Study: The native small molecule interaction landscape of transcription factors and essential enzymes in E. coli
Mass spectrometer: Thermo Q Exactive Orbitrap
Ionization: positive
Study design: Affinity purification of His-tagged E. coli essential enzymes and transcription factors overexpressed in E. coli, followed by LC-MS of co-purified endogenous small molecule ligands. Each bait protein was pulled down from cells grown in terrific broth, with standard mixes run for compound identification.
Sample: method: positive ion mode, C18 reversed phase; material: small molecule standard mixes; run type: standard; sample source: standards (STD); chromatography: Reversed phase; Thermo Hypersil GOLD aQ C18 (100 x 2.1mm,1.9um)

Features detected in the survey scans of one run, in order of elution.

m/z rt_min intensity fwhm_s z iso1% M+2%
176.985 0.90 6.5e4 88 - - -
268.934 0.90 5.8e4 127 - - -
168.925 0.90 5.4e4 90 - - -
285.863 0.90 5.2e4 112 - - -
236.878 0.90 5.1e4 75 - - -
269.284 0.90 4.7e4 117 - - -
381.801 0.90 4.3e4 80 - - -
180.888 0.90 3.6e4 68 - - -
284.884 0.90 3.5e4 83 - - -
222.932 0.90 3.1e4 51 - - -
295.921 0.90 2.9e4 88 - - -
171.033 0.90 2.1e4 134 - - -
320.922 0.90 1.9e4 189 - - -
371.102 0.90 1.9e4 75 - - -
299.879 0.90 1.7e4 165 - - -
161.981 0.90 1.6e4 84 - - -
199.944 0.90 1.6e4 67 - - -
322.952 0.90 1.6e4 19 - - -
172.862 0.90 1.6e4 27 - - -
175.026 0.90 1.6e4 116 - - -
394.809 0.90 1.5e4 22 - - -
267.897 0.92 1.4e5 75 - - -
160.953 0.92 1.1e5 104 - - -
309.908 0.92 7.8e4 93 - - -
288.054 0.92 5.1e4 5 - - -
422.804 0.92 4.3e4 83 - - -
240.939 0.92 4.0e4 87 - - -
279.918 0.92 3.4e4 97 - - -
281.887 0.92 3.4e4 95 - - -
206.995 0.92 3.3e4 111 - - -
219.876 0.92 3.0e4 97 - - -
264.911 0.92 2.7e4 68 - - -
257.248 0.92 2.5e4 71 - - -
425.864 0.92 2.4e4 129 - - -
336.803 0.92 2.3e4 30 - - -
252.959 0.92 2.0e4 33 - - -
417.840 0.92 1.5e4 66 - - -
258.902 0.93 1.1e5 89 - - -
286.870 0.93 3.5e4 33 - - -
250.894 0.93 2.8e4 80 - - -
345.335 0.93 2.7e4 70 - - -
219.967 0.93 1.5e4 6 - - -
162.878 0.93 1.5e4 69 - - -
226.894 0.95 4.4e4 70 - - -
286.959 0.95 1.5e4 92 - - -
243.045 0.97 1.8e5 7 - - -
267.967 0.97 9.8e4 5 - - -
257.024 0.97 6.6e4 5 - - -
300.983 0.97 5.7e4 4 - - -
183.023 0.97 5.7e4 4 - - -
356.949 0.97 5.1e4 4 - - -
229.029 0.97 3.8e4 5 - - -
263.972 0.97 3.6e4 5 - - -
386.910 0.97 3.3e4 4 - - -
299.295 0.97 3.3e4 119 - - -
266.979 0.97 3.2e4 7 - - -
289.032 0.97 3.2e4 4 - - -
151.039 0.97 3.1e4 5 - - -
240.980 0.97 3.0e4 7 - - -
194.974 0.97 2.9e4 4 - - -
321.022 0.97 2.8e4 4 - - -
197.039 0.97 2.4e4 4 - - -
253.002 0.97 2.2e4 4 - - -
245.040 0.97 2.0e4 4 - - -
250.964 0.97 1.8e4 59 - - -
344.228 0.97 1.6e4 20 - - -
354.912 0.97 1.3e4 19 - - -
213.886 0.99 1.6e4 81 - - -
165.070 0.99 1.5e4 66 - - -
176.998 1.01 2.2e4 47 - - -
208.982 1.01 1.8e4 94 - - -
324.853 1.01 1.4e4 16 - - -
324.913 1.01 1.4e4 9 - - -
254.889 1.03 3.3e4 94 - - -
502.846 1.03 2.9e4 36 - - -
179.000 1.03 1.3e4 63 - - -
193.029 1.03 1.2e4 12 - - -
181.987 1.04 9.3e4 105 - - -
383.866 1.04 4.0e4 73 - - -
153.034 1.04 1.6e4 140 - - -
368.891 1.06 7.1e4 48 - - -
256.907 1.06 2.0e4 66 - - -
353.905 1.06 1.4e4 12 - - -
280.941 1.06 1.3e4 104 - - -
272.943 1.08 2.4e4 46 - - -
371.915 1.10 1.6e4 15 - - -
286.933 1.10 1.4e4 21 - - -
570.713 1.12 4.6e4 65 - - -
250.956 1.12 3.3e4 50 - - -
189.992 1.12 2.0e4 56 - - -
351.840 1.12 1.4e4 9 - - -
239.225 1.12 1.4e4 14 - - -
228.923 1.12 1.3e4 25 - - -
222.961 1.14 9.6e4 56 - - -
308.085 1.14 6.3e4 7 - - -
172.993 1.14 5.6e4 55 - - -
205.012 1.14 4.5e4 130 - - -
372.869 1.14 3.1e4 55 - - -
393.850 1.14 2.8e4 48 - - -
167.972 1.14 2.2e4 58 - - -
194.966 1.14 2.2e4 52 - - -
369.850 1.14 1.9e4 41 - - -
226.952 1.14 1.6e4 14 - - -
568.718 1.14 1.5e4 47 - - -
442.843 1.14 1.4e4 28 - - -
242.894 1.14 1.4e4 14 - - -
418.037 1.14 1.4e4 6 - - -
328.946 1.14 1.4e4 12 - - -
556.734 1.14 1.3e4 12 - - -
163.018 1.14 1.2e4 21 - - -
302.905 1.15 1.4e5 87 - - -
248.968 1.15 1.1e5 127 - - -
237.935 1.15 9.0e4 64 - - -
227.939 1.15 8.7e4 76 - - -
340.897 1.15 6.6e4 46 - - -
276.874 1.15 5.8e4 78 - - -
340.023 1.15 5.7e4 7 - - -
184.969 1.15 4.0e4 60 - - -
386.028 1.15 3.7e4 7 - - -
190.996 1.15 3.3e4 74 - - -
186.936 1.15 3.1e4 95 - - -
362.872 1.15 2.8e4 87 - - -
225.991 1.15 2.8e4 6 - - -
324.059 1.15 2.6e4 7 - - -
309.900 1.15 2.5e4 74 - - -
212.964 1.15 1.9e4 43 - - -
356.067 1.15 1.8e4 4 - - -
395.849 1.15 1.6e4 42 - - -
292.112 1.15 1.6e4 7 - - -
251.914 1.15 1.5e4 12 - - -
177.034 1.15 1.4e4 30 - - -
312.889 1.15 1.3e4 21 - - -
198.985 1.17 1.7e5 83 - - -
248.879 1.17 3.9e4 73 - - -
401.822 1.17 2.7e4 69 - - -
315.913 1.17 2.7e4 61 - - -
213.923 1.17 2.0e4 46 - - -
179.013 1.17 1.4e4 18 - - -
300.938 1.17 1.3e4 11 - - -
241.886 1.17 1.3e4 10 - - -
263.905 1.17 1.1e4 7 - - -
177.957 1.19 1.2e5 89 - - -
251.951 1.19 9.2e4 97 - - -
234.952 1.19 9.0e4 85 - - -
426.798 1.19 3.8e4 69 - - -
157.018 1.19 2.8e4 90 - - -
271.909 1.19 2.0e4 45 - - -
222.975 1.19 1.9e4 66 - - -
274.909 1.19 1.8e4 81 - - -
494.717 1.19 1.6e4 60 - - -
391.825 1.19 1.1e4 10 - - -
397.845 1.21 9.2e4 58 - - -
174.985 1.21 4.6e4 56 - - -
253.881 1.21 4.2e4 70 - - -
531.799 1.21 3.9e4 65 - - -
214.931 1.21 3.7e4 69 - - -
223.931 1.21 2.4e4 59 - - -
387.816 1.21 2.4e4 45 - - -
161.010 1.21 2.3e4 86 - - -
160.013 1.21 2.3e4 86 - - -
190.000 1.21 2.1e4 54 - - -
322.886 1.21 1.7e4 19 - - -
236.990 1.21 1.6e4 68 - - -
219.967 1.21 1.5e4 72 - - -
287.918 1.21 1.3e4 18 - - -
375.790 1.21 1.3e4 61 - - -
173.154 1.21 1.2e4 66 - - -
272.267 1.21 1.1e4 68 - - -
209.006 1.21 1.1e4 4 - - -
285.279 1.21 1.1e4 20 - - -
280.905 1.23 8.2e4 77 - - -
228.940 1.23 2.8e4 54 - - -
229.449 1.23 1.7e4 51 - - -
281.107 1.23 1.6e4 7 - - -
246.951 1.23 1.2e4 14 - - -
588.724 1.25 1.7e4 47 - - -
331.858 1.25 1.6e4 54 - - -
229.006 1.27 3.8e4 4 - - -
210.995 1.27 2.8e4 4 - - -
163.959 1.27 1.0e4 6 - - -
176.972 1.28 1.4e4 77 - - -
272.969 1.30 1.3e5 8 - - -
275.034 1.30 1.2e5 8 - - -
257.024 1.30 1.1e5 8 - - -
236.948 1.30 9.3e4 8 - - -
271.998 1.30 8.7e4 7 - - -
290.009 1.30 7.9e4 7 - - -
325.017 1.30 6.5e4 7 - - -
275.993 1.30 6.3e4 8 - - -
307.006 1.30 5.8e4 8 - - -
304.978 1.30 5.4e4 7 - - -
281.014 1.30 4.9e4 8 - - -
332.949 1.30 4.5e4 8 - - -
372.894 1.30 4.2e4 7 - - -
261.019 1.30 4.1e4 7 - - -
155.034 1.30 4.0e4 7 - - -
229.029 1.30 4.0e4 7 - - -
299.993 1.30 3.8e4 7 - - -
208.954 1.30 3.4e4 8 - - -
254.959 1.30 3.4e4 7 - - -
286.967 1.30 3.4e4 6 - - -
257.982 1.30 3.2e4 7 - - -
275.017 1.30 2.9e4 7 - - -
360.944 1.30 2.7e4 6 - - -
293.027 1.30 2.7e4 6 - - -
240.980 1.30 2.6e4 9 - - -
346.964 1.30 2.4e4 7 - - -
256.995 1.30 2.4e4 6 - - -
303.011 1.30 2.1e4 7 - - -
217.025 1.30 1.8e4 29 - - -
233.024 1.30 1.8e4 6 - - -
345.957 1.30 1.7e4 4 - - -
189.034 1.30 1.5e4 38 - - -
193.065 1.30 1.4e4 38 - - -
229.216 1.30 1.1e4 21 - - -
188.948 1.30 1.0e4 11 - - -
179.050 1.30 9.9e3 9 - - -
496.713 1.32 4.8e4 81 - - -
261.055 1.32 3.2e4 7 - - -
229.002 1.32 3.0e4 6 - - -
292.990 1.32 2.6e4 7 - - -
403.913 1.32 2.5e4 7 - - -
158.017 1.32 2.4e4 72 - - -
273.006 1.32 2.3e4 8 - - -
317.986 1.32 2.1e4 6 - - -
286.985 1.32 2.1e4 7 - - -
390.905 1.32 1.9e4 8 - - -
275.007 1.32 1.8e4 4 - - -
215.902 1.32 1.4e4 32 - - -
191.023 1.32 1.2e4 67 - - -
262.894 1.34 4.8e4 130 - - -
439.844 1.34 3.2e4 127 - - -
209.006 1.34 1.0e4 11 - - -
177.112 1.36 1.5e4 89 - - -
278.909 1.36 1.5e4 44 - - -
231.040 1.38 2.3e4 82 - - -
471.796 1.38 1.4e4 39 - - -
185.154 1.38 1.3e4 54 - - -
255.901 1.38 1.2e4 37 - - -
307.915 1.38 1.2e4 34 - - -
302.070 1.41 2.3e4 8 - - -
266.889 1.41 1.9e4 40 - - -
222.019 1.41 1.4e4 58 - - -
514.723 1.41 1.2e4 10 - - -
214.997 1.41 1.1e4 49 - - -
199.058 1.43 1.3e4 55 - - -
183.912 1.45 3.9e4 98 - - -
411.848 1.45 1.3e4 23 - - -
246.990 1.45 1.1e4 50 - - -
260.918 1.45 1.1e4 9 - - -
287.906 1.45 9.9e3 18 - - -
301.934 1.47 1.7e4 77 - - -
210.936 1.47 1.3e4 38 - - -
162.951 1.47 1.0e4 14 - - -
326.296 1.47 1.0e4 36 - - -
270.859 1.47 9.7e3 12 - - -
276.963 1.47 9.6e3 9 - - -
289.048 1.49 5.4e4 6 - - -
190.121 1.49 3.5e4 4 - - -
304.906 1.49 1.5e4 26 - - -
391.825 1.49 1.4e4 33 - - -
230.890 1.49 9.8e3 11 - - -
208.133 1.51 1.6e4 41 - - -
556.734 1.51 1.3e4 40 - - -
286.933 1.51 1.3e4 19 - - -
173.029 1.52 1.8e5 157 - - -
234.899 1.52 2.2e4 125 - - -
291.937 1.52 1.4e4 67 - - -
249.886 1.52 1.4e4 38 - - -
394.809 1.52 1.2e4 33 - - -
203.939 1.54 2.7e4 94 - - -
277.921 1.54 2.5e4 85 - - -
167.070 1.54 9.2e3 4 - - -
204.016 1.56 2.1e4 123 - - -
268.974 1.56 1.7e4 8 - - -
243.232 1.56 1.5e4 121 - - -
355.895 1.56 1.2e4 33 - - -
193.029 1.56 1.0e4 7 - - -
331.814 1.56 9.8e3 8 - - -
491.210 1.56 9.4e3 7 - - -
292.908 1.58 1.5e4 43 - - -
203.004 1.58 1.4e4 49 - - -
215.201 1.58 1.2e4 46 - - -
221.154 1.58 9.6e3 14 - - -
201.923 1.62 3.9e4 84 - - -
231.970 1.64 8.1e4 116 - - -
312.877 1.64 1.3e4 24 - - -
251.924 1.64 1.2e4 21 - - -
229.216 1.64 1.1e4 12 - - -
298.870 1.64 1.0e4 7 - - -
188.948 1.64 9.3e3 20 - - -
261.890 1.64 8.6e3 7 - - -
462.174 1.65 2.8e4 4 - - -
165.015 1.65 2.6e4 122 - - -
345.874 1.65 2.4e4 52 - - -
283.912 1.65 1.5e4 72 - - -
260.899 1.65 1.1e4 26 - - -
324.913 1.65 9.0e3 7 - - -
347.874 1.65 8.9e3 13 - - -
426.865 1.65 8.8e3 7 - - -
172.033 1.67 1.7e4 122 - - -
287.859 1.67 1.7e4 96 - - -
309.297 1.67 9.5e3 13 - - -
294.908 1.67 8.1e3 6 - - -
412.851 1.69 1.5e4 25 - - -
197.154 1.69 1.1e4 20 - - -
306.942 1.69 8.5e3 6 - - -
265.180 1.71 1.0e4 39 - - -
245.100 1.71 8.8e3 10 - - -
514.723 1.73 1.2e4 31 - - -
328.321 1.73 1.2e4 36 - - -
266.911 1.75 2.5e4 85 - - -
349.824 1.75 1.6e4 68 - - -
215.034 1.75 1.3e4 59 - - -
371.772 1.75 1.0e4 26 - - -
345.299 1.75 1.0e4 27 - - -
253.216 1.75 9.4e3 7 - - -
203.000 1.75 9.1e3 11 - - -
475.088 1.77 1.0e4 14 - - -
326.947 1.77 9.3e3 8 - - -
346.912 1.78 1.1e4 24 - - -
560.765 1.78 9.7e3 11 - - -
472.158 1.80 9.3e4 9 - - -
341.916 1.80 1.8e4 70 - - -
526.078 1.80 1.2e4 6 - - -
324.913 1.80 1.1e4 4 - - -
542.755 1.80 1.0e4 19 - - -
236.457 1.80 8.9e3 6 - - -
203.989 1.80 8.5e3 13 - - -
485.812 1.82 2.0e4 103 - - -
268.904 1.82 2.0e4 159 - - -
251.925 1.82 9.3e3 10 - - -
171.138 1.82 8.6e3 10 - - -
217.025 1.82 8.5e3 10 - - -
250.992 1.84 9.3e3 16 - - -
313.274 1.84 8.7e3 8 - - -
294.957 1.86 1.2e4 51 - - -
195.102 1.86 1.0e4 33 - - -
320.871 1.86 8.6e3 17 - - -
264.912 1.88 2.1e4 18 - - -
275.164 1.88 9.6e3 13 - - -
312.877 1.88 8.4e3 8 - - -
481.855 1.90 9.6e3 10 - - -
228.946 1.91 1.3e4 60 - - -
421.833 1.93 1.1e4 20 - - -
239.225 1.93 1.0e4 13 - - -
258.149 1.95 7.3e4 4 - - -
227.176 1.95 3.1e4 31 - - -
470.142 1.95 3.0e4 8 - - -
259.116 1.95 1.2e4 50 - - -
294.884 1.95 9.3e3 11 - - -
288.926 1.95 9.0e3 7 - - -
169.046 1.97 5.8e4 123 - - -
205.035 1.97 5.0e4 7 - - -
177.040 1.97 4.6e4 7 - - -
413.267 1.97 1.4e4 49 - - -
408.825 1.97 7.9e3 4 - - -
244.044 1.99 1.4e5 7 1 12 -
321.987 1.99 9.2e4 7 - - -
545.096 1.99 5.6e4 8 - - -
282.041 1.99 3.9e4 6 - - -
204.051 1.99 3.9e4 6 - - -
187.025 1.99 3.9e4 3 - - -
594.120 1.99 3.7e4 7 - - -
228.070 1.99 3.6e4 7 - - -
311.958 1.99 3.0e4 7 - - -
237.590 1.99 2.6e4 6 - - -
168.050 1.99 1.6e4 61 - - -
359.146 1.99 1.5e4 6 - - -
532.088 1.99 1.5e4 6 - - -
569.096 1.99 1.4e4 4 - - -
530.158 1.99 1.3e4 6 - - -
467.839 1.99 1.3e4 51 - - -
527.085 1.99 1.3e4 6 - - -
196.003 1.99 1.2e4 29 - - -
217.020 1.99 1.2e4 45 - - -
237.185 1.99 9.2e3 14 - - -
253.947 1.99 8.1e3 10 - - -
516.142 2.01 1.4e5 8 1 24 11
399.050 2.01 5.7e4 8 - - -
264.550 2.01 4.5e4 7 - - -
345.131 2.01 3.8e4 8 - - -
546.103 2.01 3.7e4 8 - - -
256.564 2.01 2.6e4 6 - - -
164.064 2.01 2.4e4 7 - - -
258.575 2.01 2.2e4 8 - - -
544.137 2.01 2.1e4 7 - - -
526.098 2.01 2.1e4 7 - - -
564.070 2.01 1.9e4 7 - - -
299.125 2.01 1.6e4 7 - - -
512.121 2.01 1.4e4 4 - - -
165.051 2.01 1.1e4 23 - - -
223.170 2.01 1.1e4 6 - - -
249.967 2.01 1.0e4 17 - - -
286.933 2.01 8.2e3 16 - - -
473.163 2.03 2.2e4 10 - - -
439.880 2.03 1.4e4 86 - - -
304.906 2.03 1.1e4 14 - - -
190.000 2.03 9.5e3 8 - - -
439.100 2.04 3.2e4 6 - - -
